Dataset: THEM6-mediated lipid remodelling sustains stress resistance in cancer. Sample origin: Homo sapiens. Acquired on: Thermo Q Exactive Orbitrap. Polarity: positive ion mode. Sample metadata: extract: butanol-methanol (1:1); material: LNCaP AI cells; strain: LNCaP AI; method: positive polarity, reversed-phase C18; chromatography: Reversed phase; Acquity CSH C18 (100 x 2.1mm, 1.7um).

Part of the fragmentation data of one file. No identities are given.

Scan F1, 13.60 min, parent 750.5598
HIGH (25-100%)	88.1122
LOW (0-5%)	138.7216 295.6310 526.3897 92.4016 124.6329 170.4136 109.8099 173.8381 91.3037 65.6604 91.3757 52.3581 60.6167

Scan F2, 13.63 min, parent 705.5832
HIGH (25-100%)	705.5853
MID (5-25%)	193.0190 594.2110 647.4055 648.8560 128.1070
LOW (0-5%)	598.4110 229.8415 184.8234 53.0299 72.0034 72.9972

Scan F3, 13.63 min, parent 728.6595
HIGH (25-100%)	496.7823 361.6787 426.8879 94.9980 117.1234 408.0401 645.6727 130.8730 141.9526 59.0494 56.0300

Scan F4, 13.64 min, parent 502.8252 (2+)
HIGH (25-100%)	386.8371 404.8476 284.8889 88.1121
MID (5-25%)	164.9298 368.8258 266.8775 91.3743 264.2688
LOW (0-5%)	306.8711 89.1154 288.8611 410.4388 726.1091 171.3432 382.4844 82.4456 398.8246 112.6524 91.6458 91.8290

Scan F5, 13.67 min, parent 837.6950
HIGH (25-100%)	837.6891 91.3750
MID (5-25%)	580.6984 123.2869 425.6359 168.9033 91.2313 129.2068 111.2781 58.4517

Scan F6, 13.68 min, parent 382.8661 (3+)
HIGH (25-100%)	284.8891 164.9302 266.8787
MID (5-25%)	262.9072 142.9485 244.8963
LOW (0-5%)	364.8561 346.8439 382.8655

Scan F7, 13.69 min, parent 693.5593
HIGH (25-100%)	693.5573 325.2155
MID (5-25%)	216.1673 187.8470 60.0006

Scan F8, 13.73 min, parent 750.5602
HIGH (25-100%)	88.1122
LOW (0-5%)	700.7676 633.0370 258.7269 203.1071 217.8811 56.0406

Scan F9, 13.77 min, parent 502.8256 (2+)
HIGH (25-100%)	386.8372 404.8479 284.8892 164.9301 368.8266 88.1122
MID (5-25%)	266.8784 306.8696
LOW (0-5%)	382.8665 288.8616 262.9080 190.6208 670.9954 145.5543 95.1756 88.5199 114.1019 73.9894 76.1661

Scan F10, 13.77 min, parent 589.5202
HIGH (25-100%)	589.5276
MID (5-25%)	95.0860 97.1011 547.7845 121.1010 226.0708 83.0857 270.7531 81.0702 112.0336 116.8626 54.8925

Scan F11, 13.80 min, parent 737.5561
HIGH (25-100%)	737.5583
MID (5-25%)	551.7977 439.8842 511.7230 131.1510 116.0749
LOW (0-5%)	401.2598 431.8635 144.1066 51.9345

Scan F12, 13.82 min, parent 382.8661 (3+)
HIGH (25-100%)	284.8892 164.9303 266.8786
MID (5-25%)	262.9069 142.9483 244.8962 364.8557
LOW (0-5%)	346.8459 382.8655
